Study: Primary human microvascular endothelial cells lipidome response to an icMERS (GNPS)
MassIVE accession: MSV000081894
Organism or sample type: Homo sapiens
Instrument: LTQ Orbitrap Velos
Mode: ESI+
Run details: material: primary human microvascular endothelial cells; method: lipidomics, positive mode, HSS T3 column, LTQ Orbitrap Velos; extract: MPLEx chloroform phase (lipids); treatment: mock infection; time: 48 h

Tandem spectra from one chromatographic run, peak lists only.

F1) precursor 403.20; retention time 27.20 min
(95.0851, 1)
(97.1006, 1)
(109.1008, 2)
(123.1165, 1)
(149.0596, 3)
(149.0956, 1)
(151.1476, 1)
(189.1277, 1)
(191.1062, 1)
(217.1219, 2)
(283.2637, 1)
(291.0771, 10)
(296.3287, 1)
(300.3253, 2)
(316.2627, 2)
(347.1396, 49)
(385.3066, 1)
(403.2024, 100)

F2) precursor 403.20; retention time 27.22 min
(123.0834, 3)
(149.1656, 3)
(151.1499, 2)
(189.2187, 3)
(191.2466, 2)
(217.1575, 15)
(263.2671, 4)
(281.2206, 4)
(291.2227, 7)
(317.3221, 2)
(329.1616, 6)
(345.3584, 3)
(347.1998, 100)
(348.1984, 8)
(357.3545, 7)
(367.3364, 4)
(385.3739, 71)
(386.4140, 5)

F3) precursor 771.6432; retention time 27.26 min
(195.1509, 10)
(424.0671, 11)
(433.4750, 11)
(459.2797, 13)
(599.4596, 13)
(619.4561, 10)
(641.4013, 11)
(653.3395, 11)
(659.6752, 32)
(660.6850, 16)
(699.9037, 11)
(711.7712, 10)
(713.3999, 35)
(714.4307, 10)
(727.9324, 11)
(736.4847, 100)
(753.6445, 74)
(754.6562, 52)

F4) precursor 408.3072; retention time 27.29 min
(123.0630, 7)
(220.1540, 19)
(221.1611, 89)
(222.1516, 23)
(248.1811, 9)
(249.1792, 35)
(250.1564, 100)
(266.1926, 71)
(294.0562, 9)
(334.2556, 6)
(350.4097, 5)
(352.3565, 4)
(362.2988, 61)
(363.3165, 6)
(389.3977, 9)
(390.3293, 50)
(391.3308, 12)
(406.2779, 40)

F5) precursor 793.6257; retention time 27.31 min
(408.3707, 49)
(505.2707, 13)
(577.5010, 11)
(578.5104, 15)
(581.4841, 12)
(606.6720, 23)
(607.6027, 13)
(608.6465, 55)
(621.5699, 13)
(652.2417, 14)
(733.6697, 22)
(734.6177, 18)
(735.6684, 16)
(749.3859, 15)
(775.6437, 100)
(776.6876, 62)
(777.7494, 11)
(784.8276, 20)

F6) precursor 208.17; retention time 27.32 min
(110.1093, 1)
(112.1483, 1)
(149.1974, 3)
(163.1787, 4)
(173.1383, 26)
(180.1654, 43)
(190.1683, 10)
(191.1692, 100)

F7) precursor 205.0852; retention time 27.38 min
(131.1230, 1)
(135.0924, 84)
(145.1347, 2)
(146.9846, 2)
(149.0545, 100)
(164.1400, 1)
(177.2078, 5)
(187.1424, 20)
(202.2562, 3)

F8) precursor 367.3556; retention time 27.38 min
(95.0850, 48)
(97.1006, 53)
(99.0801, 12)
(109.1008, 94)
(111.1164, 67)
(121.1009, 19)
(123.1164, 100)
(125.1322, 22)
(137.1320, 62)
(141.1268, 12)
(149.1324, 24)
(151.1477, 47)
(163.1473, 18)
(165.1631, 27)
(177.1633, 12)
(191.1796, 15)
(322.3094, 18)
(349.3460, 13)

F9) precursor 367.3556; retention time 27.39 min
(111.1371, 8)
(123.0973, 21)
(137.1390, 10)
(151.1342, 18)
(165.1542, 11)
(179.1556, 8)
(191.1735, 7)
(193.1647, 9)
(207.2013, 10)
(233.2146, 6)
(307.2926, 5)
(309.3086, 7)
(311.2579, 9)
(323.3271, 7)
(331.3277, 28)
(340.3890, 16)
(349.3039, 100)
(350.3233, 12)

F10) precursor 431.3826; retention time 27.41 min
(163.1449, 7)
(173.1187, 18)
(174.1624, 14)
(209.1467, 11)
(227.2099, 12)
(228.1895, 26)
(229.2268, 22)
(244.1850, 71)
(245.1529, 64)
(311.3230, 11)
(321.1562, 7)
(376.4131, 12)
(377.2857, 13)
(386.6610, 9)
(387.4172, 13)
(397.2972, 8)
(414.3949, 54)
(415.2854, 100)

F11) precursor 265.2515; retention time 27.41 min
(95.0850, 16)
(97.0643, 7)
(97.1007, 16)
(107.0851, 5)
(109.1008, 12)
(111.0800, 4)
(111.1164, 8)
(121.1007, 12)
(123.1164, 8)
(125.0958, 4)
(135.1166, 14)
(137.1320, 5)
(149.1320, 11)
(151.1474, 4)
(163.1478, 7)
(177.1635, 5)
(247.2415, 26)
(265.2514, 100)

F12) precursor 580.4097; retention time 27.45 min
(440.2515, 1)
(478.3293, 2)
(496.3562, 100)
(497.3457, 7)
(524.3470, 10)
(525.2268, 6)
(562.4373, 10)
(563.4401, 2)

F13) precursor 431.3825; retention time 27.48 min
(95.1187, 5)
(163.1864, 10)
(173.0923, 27)
(181.1355, 5)
(191.1327, 8)
(198.1965, 6)
(209.1910, 11)
(226.1795, 8)
(227.1711, 8)
(228.1899, 30)
(244.0948, 100)
(312.3171, 6)
(343.0628, 6)
(375.2038, 8)
(386.3204, 6)
(413.3639, 27)
(414.2567, 5)
(431.3854, 41)

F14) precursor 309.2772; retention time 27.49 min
(95.0850, 9)
(97.1007, 7)
(109.1008, 15)
(111.1165, 6)
(113.0593, 2)
(123.1165, 13)
(137.1322, 8)
(151.1477, 6)
(165.1635, 3)
(179.1428, 3)
(179.1788, 4)
(183.1374, 2)
(193.1946, 2)
(207.1740, 2)
(263.2722, 2)
(273.2578, 2)
(291.2679, 8)
(309.2777, 100)

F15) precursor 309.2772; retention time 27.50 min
(95.0763, 7)
(109.1103, 10)
(111.1195, 10)
(123.1259, 13)
(125.1151, 8)
(137.1292, 11)
(151.1548, 9)
(165.1593, 14)
(179.1749, 11)
(183.1383, 8)
(193.1671, 7)
(197.2284, 6)
(207.2603, 8)
(225.1755, 8)
(239.2004, 6)
(263.2567, 14)
(273.2605, 12)
(291.3105, 100)

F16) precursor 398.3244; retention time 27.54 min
(123.0995, 3)
(183.2049, 9)
(249.1912, 2)
(298.3447, 3)
(307.2392, 1)
(335.2752, 2)
(338.3998, 1)
(342.2652, 5)
(352.4015, 2)
(353.3865, 2)
(362.2866, 1)
(363.3763, 3)
(368.3917, 2)
(381.3116, 100)
(382.2296, 1)
(398.3269, 24)

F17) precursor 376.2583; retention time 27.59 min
(208.1757, 4)
(236.2116, 37)
(250.1844, 70)
(264.3125, 4)
(278.2492, 4)
(292.3404, 9)
(293.2481, 15)
(294.2928, 4)
(302.2639, 7)
(306.2910, 4)
(313.2850, 5)
(320.3361, 11)
(331.3284, 4)
(340.3324, 4)
(341.2622, 7)
(357.4030, 11)
(358.3309, 100)
(359.2479, 32)

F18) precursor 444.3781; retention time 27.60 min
(109.0997, 17)
(152.9765, 11)
(174.8422, 12)
(300.3266, 44)
(311.2934, 100)
(319.8892, 14)
(382.8989, 13)
(388.2110, 18)
(426.3377, 19)
(426.4293, 25)
(427.3383, 55)

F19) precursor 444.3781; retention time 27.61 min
(223.1798, 18)
(224.1404, 12)
(248.2950, 5)
(311.3125, 48)
(316.3626, 5)
(318.3100, 11)
(345.3134, 35)
(356.3075, 4)
(371.3571, 13)
(386.3369, 16)
(387.3130, 6)
(388.3301, 33)
(399.3377, 12)
(408.4018, 6)
(409.3847, 6)
(426.4720, 100)
(427.3118, 65)
(435.9611, 9)

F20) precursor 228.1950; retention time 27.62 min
(95.0850, 52)
(97.0643, 6)
(97.1006, 19)
(109.1008, 52)
(111.0800, 7)
(119.0852, 13)
(123.1166, 7)
(133.1008, 17)
(135.1167, 6)
(137.0958, 10)
(147.1164, 11)
(149.1320, 8)
(151.1477, 13)
(175.1476, 100)
(193.1582, 62)
(210.1847, 62)
(211.1688, 28)
(228.1948, 57)

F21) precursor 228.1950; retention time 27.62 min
(115.1490, 2)
(129.1279, 2)
(133.0456, 1)
(155.0980, 1)
(175.1634, 38)
(193.1764, 87)
(210.2089, 16)
(211.1743, 100)

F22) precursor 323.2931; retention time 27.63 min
(95.0851, 54)
(97.1007, 33)
(109.1008, 76)
(111.1163, 24)
(113.0593, 100)
(123.0802, 34)
(123.1166, 77)
(127.0751, 31)
(137.0959, 37)
(137.1323, 73)
(151.1115, 29)
(151.1478, 61)
(155.1065, 35)
(165.1635, 32)
(179.1428, 28)
(277.2883, 34)
(305.2832, 47)
(323.2920, 96)

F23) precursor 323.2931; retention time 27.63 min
(137.1372, 12)
(151.1272, 10)
(165.1841, 10)
(169.1302, 14)
(179.1691, 11)
(183.1476, 14)
(193.1527, 11)
(197.1347, 21)
(211.1563, 16)
(225.1649, 18)
(239.1848, 23)
(249.2523, 15)
(253.2583, 14)
(267.2226, 11)
(277.3134, 39)
(287.2710, 12)
(305.2646, 100)
(323.2915, 11)

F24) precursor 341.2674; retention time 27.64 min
(95.0849, 93)
(97.1002, 46)
(102.0515, 26)
(109.1007, 78)
(111.1163, 36)
(116.1130, 28)
(123.1165, 59)
(137.1322, 35)
(142.1780, 25)
(218.2446, 27)
(267.2657, 48)
(285.1830, 33)
(296.2945, 100)
(299.3137, 87)
(323.3113, 71)

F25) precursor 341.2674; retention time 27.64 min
(111.1276, 3)
(117.0603, 8)
(187.2179, 3)
(193.2203, 2)
(209.0608, 3)
(219.2567, 2)
(223.1389, 2)
(229.2222, 7)
(243.2704, 2)
(249.3081, 6)
(257.3247, 2)
(271.2573, 4)
(281.2066, 15)
(283.3183, 4)
(285.2778, 16)
(299.3495, 17)
(323.3566, 100)
(324.2843, 9)

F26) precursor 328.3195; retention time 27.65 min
(95.0851, 22)
(97.1007, 18)
(109.1008, 15)
(111.1166, 9)
(123.1162, 8)
(156.1744, 74)
(160.1690, 7)
(184.2060, 11)
(212.2369, 80)
(267.2677, 16)
(268.2995, 29)
(280.2991, 9)
(282.3149, 24)
(298.3099, 55)
(300.3258, 13)
(310.3100, 100)
(310.3451, 27)
(311.2939, 92)

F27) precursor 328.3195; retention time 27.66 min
(123.1463, 2)
(251.0406, 1)
(253.0201, 1)
(267.2729, 5)
(272.2492, 3)
(273.1558, 1)
(275.2491, 2)
(293.3461, 6)
(298.3258, 5)
(300.3513, 24)
(310.3557, 100)
(311.3280, 63)

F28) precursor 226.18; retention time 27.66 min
(93.0696, 2)
(95.0850, 6)
(107.0851, 6)
(111.0801, 2)
(121.1008, 3)
(131.0851, 3)
(147.1165, 2)
(149.1321, 3)
(163.1477, 13)
(173.1320, 26)
(180.1377, 2)
(180.1742, 12)
(181.1583, 5)
(191.1425, 9)
(198.1848, 6)
(208.1689, 24)
(209.1531, 17)
(226.1797, 100)

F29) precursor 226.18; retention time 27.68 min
(142.1692, 1)
(149.1973, 2)
(152.1976, 1)
(163.1902, 4)
(166.1493, 1)
(173.1274, 31)
(190.2073, 2)
(191.1784, 26)
(198.2090, 2)
(208.1471, 100)
(209.1316, 50)
(210.1071, 1)

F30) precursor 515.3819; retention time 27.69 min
(109.1004, 3)
(123.0804, 3)
(123.1161, 4)
(135.0806, 2)
(149.0598, 3)
(288.2305, 2)
(347.1381, 4)
(347.2914, 2)
(385.1908, 6)
(402.2975, 1)
(403.2020, 25)
(403.3024, 6)
(441.2539, 36)
(443.3583, 5)
(459.2649, 100)
(471.2801, 3)
(472.2874, 7)
(497.3191, 5)

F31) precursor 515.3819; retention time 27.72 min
(283.1740, 2)
(353.3399, 1)
(389.3287, 3)
(403.3007, 8)
(441.3360, 21)
(442.1844, 1)
(443.3547, 3)
(455.2621, 2)
(457.4596, 2)
(459.2413, 100)
(470.5263, 1)
(471.3175, 2)
(472.3475, 4)
(473.3601, 2)
(479.3606, 2)
(480.3767, 2)
(497.3718, 37)
(498.3775, 10)

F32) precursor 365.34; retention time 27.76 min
(95.0643, 4)
(109.1117, 11)
(123.1563, 13)
(137.0571, 5)
(151.0935, 8)
(165.1513, 7)
(179.2275, 3)
(191.1713, 4)
(205.2171, 4)
(223.2168, 3)
(253.1779, 4)
(295.1774, 4)
(297.0958, 7)
(307.3056, 24)
(309.1973, 5)
(323.2842, 4)
(329.3384, 10)
(347.3203, 100)

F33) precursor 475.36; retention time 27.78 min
(332.2678, 1)
(362.3631, 2)
(363.2809, 4)
(417.3737, 3)
(418.3595, 11)
(419.2686, 35)
(429.4677, 1)
(457.3741, 20)
(458.3487, 100)

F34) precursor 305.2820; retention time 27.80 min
(161.1467, 7)
(163.2116, 5)
(166.1539, 17)
(176.0923, 7)
(177.1259, 11)
(179.1563, 6)
(180.1394, 10)
(194.1487, 11)
(204.2314, 8)
(208.1139, 7)
(222.2659, 9)
(232.2883, 7)
(250.2097, 14)
(251.1057, 19)
(264.1989, 6)
(271.1991, 5)
(288.3415, 100)
(289.1891, 23)

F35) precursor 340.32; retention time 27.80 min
(95.0850, 8)
(97.1008, 13)
(102.0912, 6)
(109.1013, 7)
(111.1162, 7)
(123.1170, 7)
(254.2832, 8)
(270.2775, 23)
(272.9014, 5)
(273.2901, 5)
(276.0434, 7)
(282.2790, 9)
(283.2618, 13)
(292.9007, 5)
(298.3094, 100)
(312.3246, 11)
(322.3093, 72)
(324.9912, 5)

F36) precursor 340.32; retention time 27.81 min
(138.1729, 2)
(169.1175, 2)
(209.1525, 3)
(226.2709, 3)
(228.2726, 4)
(240.2043, 4)
(265.2851, 6)
(268.2823, 5)
(276.2095, 2)
(281.2880, 2)
(284.3450, 4)
(295.3668, 3)
(298.3155, 37)
(307.3162, 3)
(310.6977, 3)
(322.3558, 100)
(323.3763, 17)
(325.3309, 2)

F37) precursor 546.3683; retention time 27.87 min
(391.3740, 35)
(427.2754, 7)
(433.9186, 6)
(459.3840, 20)
(472.3551, 7)
(483.4240, 6)
(486.4146, 12)
(487.5472, 17)
(488.5887, 8)
(490.4278, 13)
(500.7570, 7)
(501.5419, 11)
(502.4543, 8)
(510.5127, 10)
(511.4826, 11)
(528.3441, 100)
(529.4026, 89)
(537.9963, 5)

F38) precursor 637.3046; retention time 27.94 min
(133.0858, 1)
(147.1165, 1)
(165.0308, 3)
(229.0986, 1)
(241.0622, 2)
(271.2051, 1)
(297.1245, 2)
(337.0228, 1)
(353.1871, 22)
(369.1833, 1)
(393.0858, 4)
(449.1479, 5)
(469.1135, 1)
(525.1536, 1)
(525.2216, 5)
(581.2164, 8)
(581.2894, 17)
(637.3022, 100)

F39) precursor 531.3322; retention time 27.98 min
(109.1008, 4)
(111.1164, 2)
(123.1166, 4)
(140.1067, 29)
(204.1015, 5)
(250.1770, 7)
(265.1768, 15)
(309.1603, 6)
(377.2575, 2)
(377.3020, 17)
(404.2774, 9)
(419.1925, 4)
(419.2990, 100)
(441.2599, 3)
(446.3580, 10)
(473.3956, 6)
(475.2591, 36)
(513.4318, 3)

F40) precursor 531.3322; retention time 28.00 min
(250.2562, 2)
(377.3425, 5)
(387.3697, 3)
(404.3963, 2)
(419.2866, 100)
(441.2965, 2)
(446.5110, 10)
(457.3706, 5)
(459.4247, 2)
(471.5258, 3)
(473.4422, 10)
(475.2220, 61)
(485.3870, 4)
(495.5287, 6)
(496.4459, 3)
(512.6842, 4)
(513.4680, 43)
(514.3672, 9)

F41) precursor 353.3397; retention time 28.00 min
(95.0850, 52)
(97.1007, 53)
(109.1008, 100)
(111.1165, 56)
(121.1008, 19)
(123.1165, 90)
(127.1114, 17)
(135.1167, 19)
(137.1323, 47)
(149.1321, 39)
(151.1478, 61)
(163.1478, 20)
(165.1633, 27)
(177.1634, 20)
(191.1791, 33)
(335.2939, 22)
(335.3291, 28)
(353.3369, 25)

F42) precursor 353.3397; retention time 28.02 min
(95.1111, 6)
(109.0672, 12)
(111.1085, 8)
(123.0785, 15)
(137.0833, 6)
(151.1733, 10)
(165.1297, 11)
(191.1253, 14)
(193.1329, 10)
(207.2435, 6)
(233.2732, 8)
(251.2673, 5)
(293.3624, 6)
(297.1870, 6)
(309.3347, 7)
(317.3445, 30)
(335.3416, 100)
(336.2662, 5)

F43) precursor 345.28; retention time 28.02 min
(135.0799, 1)
(149.0594, 2)
(149.0959, 1)
(173.0957, 7)
(175.1119, 1)
(177.0906, 2)
(187.1112, 1)
(191.1066, 1)
(201.1269, 55)
(203.1437, 1)
(215.1424, 1)
(219.1376, 5)
(289.0980, 10)
(345.2777, 100)

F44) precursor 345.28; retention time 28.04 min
(109.1466, 1)
(149.0926, 2)
(173.1683, 1)
(177.1257, 1)
(187.0524, 1)
(191.1953, 2)
(201.0976, 41)
(203.1520, 1)
(205.2149, 1)
(219.1603, 4)
(229.2098, 1)
(233.1758, 1)
(243.2637, 1)
(261.2784, 1)
(271.2538, 1)
(289.0825, 7)
(327.3477, 7)
(345.2847, 100)

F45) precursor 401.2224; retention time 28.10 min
(149.0590, 1)
(216.2310, 1)
(233.1182, 1)
(289.0974, 1)
(311.2936, 14)
(312.2971, 5)
(345.1606, 25)
(383.3326, 1)
(401.2227, 100)

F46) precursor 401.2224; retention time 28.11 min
(149.1565, 2)
(216.1556, 2)
(233.1084, 3)
(261.2417, 2)
(275.2883, 2)
(289.1086, 4)
(311.3404, 46)
(312.3212, 18)
(317.3406, 2)
(345.1821, 100)
(346.1830, 7)
(355.3087, 4)
(356.3412, 2)
(360.3578, 2)
(365.3772, 3)
(373.3904, 2)
(383.3488, 26)
(384.3739, 5)

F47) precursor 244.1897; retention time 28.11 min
(93.0694, 3)
(95.0850, 10)
(97.0643, 4)
(97.1007, 23)
(107.0851, 10)
(109.1008, 3)
(111.0800, 8)
(111.1164, 6)
(121.1008, 17)
(123.1164, 4)
(125.0957, 5)
(135.1164, 2)
(139.1115, 4)
(163.1477, 100)
(181.1582, 98)
(198.1848, 16)
(227.1637, 38)
(244.1909, 9)

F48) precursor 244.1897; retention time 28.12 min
(163.1943, 4)
(181.1679, 11)
(198.2255, 13)
(216.2441, 11)
(226.1659, 5)
(227.1487, 100)

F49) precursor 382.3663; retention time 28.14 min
(123.0191, 1)
(270.3087, 1)
(298.2256, 1)
(308.2230, 2)
(323.3186, 2)
(324.3006, 1)
(326.3455, 6)
(336.3927, 3)
(340.4131, 6)
(354.4393, 100)
(364.3822, 22)
(365.3640, 6)

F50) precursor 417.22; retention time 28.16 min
(95.0848, 1)
(109.1007, 3)
(123.1164, 2)
(137.1321, 1)
(149.0596, 2)
(151.1483, 1)
(263.0457, 6)
(305.0930, 24)
(307.1089, 4)
(319.1083, 11)
(361.1556, 96)
(363.1712, 7)
(375.1705, 5)
(399.3251, 2)
(417.2178, 100)

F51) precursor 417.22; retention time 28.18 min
(109.0944, 2)
(149.1756, 1)
(151.1807, 2)
(231.1658, 1)
(277.3265, 2)
(291.2852, 1)
(305.2160, 4)
(319.1161, 7)
(328.9858, 2)
(333.3180, 1)
(361.1782, 100)
(362.1621, 3)
(363.2115, 9)
(371.3774, 1)
(375.2541, 8)
(381.3644, 3)
(399.3342, 21)
(400.4253, 5)

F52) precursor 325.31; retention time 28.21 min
(95.0850, 12)
(97.1006, 12)
(109.1008, 21)
(111.1164, 15)
(121.1009, 6)
(123.1165, 16)
(125.0960, 5)
(125.1319, 5)
(135.0804, 5)
(135.1165, 5)
(137.1323, 9)
(149.1322, 12)
(151.1479, 8)
(163.1478, 5)
(191.1794, 6)
(289.2887, 9)
(307.2990, 15)
(325.3054, 100)

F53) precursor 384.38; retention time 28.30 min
(109.1008, 1)
(123.1165, 1)
(244.2262, 1)
(284.2577, 3)
(300.1706, 1)
(300.3264, 1)
(324.3248, 1)
(340.3578, 1)
(341.3604, 1)
(354.3729, 1)
(355.3754, 15)
(356.3786, 6)
(366.3715, 7)
(384.3819, 100)

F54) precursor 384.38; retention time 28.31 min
(209.2349, 1)
(300.3374, 2)
(324.4006, 4)
(328.3622, 4)
(329.2422, 1)
(354.3189, 1)
(366.4237, 100)
(367.3996, 12)

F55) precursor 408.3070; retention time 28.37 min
(123.0659, 11)
(183.0154, 11)
(220.1327, 10)
(221.1663, 28)
(249.1797, 10)
(250.1830, 27)
(266.1691, 22)
(294.1693, 11)
(295.0788, 33)
(296.1027, 49)
(352.3798, 10)
(361.3853, 11)
(362.3368, 29)
(363.2933, 9)
(372.3815, 10)
(389.3747, 13)
(390.3626, 100)
(391.3031, 18)

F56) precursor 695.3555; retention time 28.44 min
(102.1272, 100)
(116.9788, 2)
(123.0409, 3)
(140.1422, 3)
(140.9662, 2)
(155.9504, 2)
(181.0845, 3)
(231.8596, 2)
(266.1978, 2)
(311.2935, 22)
(312.2972, 21)
(335.9592, 2)
(339.2598, 2)
(369.1888, 2)
(555.3237, 2)
(595.7299, 2)
(639.3756, 4)
(655.8986, 2)

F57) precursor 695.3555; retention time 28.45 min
(505.4677, 9)
(509.3834, 6)
(547.5817, 7)
(593.5629, 17)
(594.4790, 16)
(607.6724, 15)
(619.5771, 7)
(621.5440, 10)
(635.7236, 30)
(637.6005, 37)
(639.5038, 36)
(640.3903, 6)
(650.6048, 6)
(659.0790, 6)
(660.6781, 16)
(676.6928, 18)
(677.6267, 58)
(678.6379, 100)

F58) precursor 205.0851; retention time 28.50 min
(81.1049, 2)
(91.1181, 1)
(121.1148, 9)
(123.1458, 2)
(135.0601, 33)
(145.0890, 2)
(149.0018, 100)
(163.1058, 9)
(177.1591, 4)

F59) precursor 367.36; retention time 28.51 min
(109.1026, 14)
(111.1463, 7)
(123.1171, 15)
(125.1222, 7)
(137.1234, 9)
(151.1716, 16)
(165.1906, 16)
(179.1852, 6)
(191.1822, 7)
(193.2046, 10)
(207.2291, 10)
(233.2666, 6)
(307.3011, 6)
(311.3279, 5)
(323.3848, 6)
(331.3712, 22)
(349.3717, 100)
(367.3592, 27)

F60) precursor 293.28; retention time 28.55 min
(95.0648, 7)
(109.1059, 10)
(111.1180, 6)
(125.0763, 5)
(137.0855, 6)
(149.1418, 7)
(151.1443, 7)
(163.1388, 5)
(165.1803, 6)
(167.1600, 23)
(177.2002, 7)
(191.2018, 25)
(205.1952, 6)
(235.2607, 6)
(248.1320, 7)
(266.1315, 5)
(275.2722, 100)
(293.2759, 46)

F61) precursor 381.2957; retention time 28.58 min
(95.1117, 9)
(109.0984, 9)
(111.1394, 9)
(123.0786, 15)
(137.1684, 18)
(151.1406, 16)
(165.2115, 11)
(179.1844, 7)
(191.2292, 7)
(195.1880, 6)
(265.1364, 6)
(279.1215, 5)
(321.3941, 7)
(325.2905, 45)
(335.3277, 18)
(345.4093, 19)
(362.6938, 8)
(363.3425, 100)

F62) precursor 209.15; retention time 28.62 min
(81.1170, 6)
(95.0944, 8)
(107.1377, 3)
(109.0638, 4)
(111.1387, 3)
(121.1535, 3)
(125.1115, 5)
(139.1414, 3)
(149.0824, 32)
(153.1852, 6)
(163.1831, 15)
(166.1094, 5)
(167.1301, 17)
(173.1391, 48)
(174.2243, 3)
(181.1805, 4)
(191.1320, 100)
(192.1158, 6)

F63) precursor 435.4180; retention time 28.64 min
(109.1023, 9)
(123.0936, 7)
(137.1293, 5)
(151.1290, 17)
(165.1494, 4)
(179.2087, 3)
(191.1814, 4)
(193.1651, 6)
(233.2385, 4)
(275.2026, 3)
(293.2469, 3)
(377.3607, 3)
(378.3779, 3)
(379.2480, 6)
(389.3701, 3)
(399.3851, 8)
(417.3860, 100)
(418.3755, 8)

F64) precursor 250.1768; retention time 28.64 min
(95.0485, 1)
(110.0598, 1)
(118.0775, 1)
(119.0800, 2)
(153.0696, 4)
(161.0963, 2)
(161.1268, 1)
(162.0992, 4)
(174.0306, 2)
(175.0131, 1)
(196.9654, 1)
(204.1376, 1)
(223.9762, 4)
(232.1315, 1)
(233.0353, 3)
(241.9869, 18)
(250.1771, 100)

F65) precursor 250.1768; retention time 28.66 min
(123.1131, 2)
(133.1451, 1)
(162.1524, 7)
(176.2003, 6)
(177.1286, 14)
(190.2017, 3)
(194.2217, 6)
(204.1915, 4)
(205.2085, 2)
(207.1597, 2)
(208.0977, 2)
(209.2520, 1)
(214.1888, 1)
(215.1477, 3)
(222.1097, 3)
(232.2351, 15)
(233.1718, 12)
(250.1800, 100)

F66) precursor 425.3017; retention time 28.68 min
(140.1402, 21)
(141.1613, 12)
(195.1924, 8)
(197.1368, 12)
(267.1754, 10)
(271.1909, 11)
(303.3066, 18)
(313.3249, 8)
(323.2259, 25)
(341.2602, 12)
(365.4143, 8)
(369.2729, 100)
(377.3968, 26)
(378.3694, 19)
(381.3747, 8)
(397.2975, 12)
(407.4029, 64)
(408.4185, 7)

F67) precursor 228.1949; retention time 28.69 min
(95.0850, 50)
(97.1006, 19)
(109.1008, 51)
(111.0800, 8)
(119.0852, 15)
(123.1166, 6)
(133.1008, 18)
(135.1165, 7)
(137.0957, 10)
(147.1165, 9)
(149.1321, 8)
(151.1112, 6)
(151.1477, 17)
(175.1476, 100)
(193.1582, 59)
(210.1848, 60)
(211.1688, 28)
(228.1951, 56)

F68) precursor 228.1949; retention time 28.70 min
(97.1257, 4)
(109.0880, 3)
(115.1088, 1)
(127.1397, 1)
(129.0855, 2)
(135.1438, 1)
(151.1651, 3)
(175.1758, 38)
(193.1446, 84)
(210.1917, 11)
(211.1823, 100)

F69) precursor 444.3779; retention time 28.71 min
(188.1336, 4)
(205.1971, 5)
(223.2275, 13)
(224.1589, 11)
(248.2984, 5)
(285.2576, 5)
(300.3269, 29)
(317.0067, 5)
(318.3006, 11)
(325.3831, 4)
(356.3830, 6)
(371.3044, 10)
(386.4261, 22)
(387.3192, 7)
(388.3660, 36)
(416.3835, 6)
(426.4036, 100)
(427.3107, 60)

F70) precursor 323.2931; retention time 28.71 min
(95.0850, 47)
(97.1006, 28)
(109.1007, 85)
(113.0593, 100)
(123.0801, 38)
(123.1165, 81)
(127.0750, 34)
(137.0958, 38)
(137.1322, 74)
(141.0907, 29)
(151.1114, 29)
(151.1477, 57)
(155.1064, 45)
(165.1269, 27)
(165.1635, 32)
(277.2878, 31)
(305.2830, 46)
(323.2914, 81)

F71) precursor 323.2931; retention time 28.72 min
(123.1592, 9)
(137.1577, 10)
(151.1550, 10)
(165.2067, 10)
(169.1654, 11)
(179.1911, 9)
(183.1844, 14)
(193.2054, 9)
(197.2034, 15)
(211.2196, 16)
(225.2194, 18)
(239.2339, 25)
(249.2845, 15)
(253.2510, 14)
(267.2819, 12)
(277.3324, 36)
(287.3290, 10)
(305.3272, 100)

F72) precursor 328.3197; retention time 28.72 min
(95.0851, 4)
(97.1007, 4)
(109.1009, 3)
(111.1162, 3)
(123.1167, 2)
(156.1744, 6)
(212.2368, 6)
(240.2309, 1)
(256.2974, 1)
(267.2680, 4)
(272.2952, 1)
(280.2990, 2)
(282.3148, 5)
(298.3095, 16)
(300.3253, 13)
(310.3097, 35)
(311.2934, 36)
(328.3216, 100)

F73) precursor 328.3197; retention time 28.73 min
(156.1776, 2)
(267.3135, 3)
(268.2647, 1)
(272.3282, 4)
(298.3407, 9)
(300.3253, 44)
(310.3640, 95)
(311.3127, 100)

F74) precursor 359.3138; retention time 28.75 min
(135.1300, 2)
(149.1773, 2)
(163.1765, 1)
(177.1624, 1)
(191.2090, 24)
(205.1777, 2)
(219.2304, 2)
(233.2119, 2)
(261.2242, 2)
(275.3156, 3)
(285.3465, 2)
(303.2449, 6)
(304.1677, 2)
(314.3105, 2)
(317.3642, 2)
(323.3543, 3)
(341.2924, 100)
(342.3041, 9)
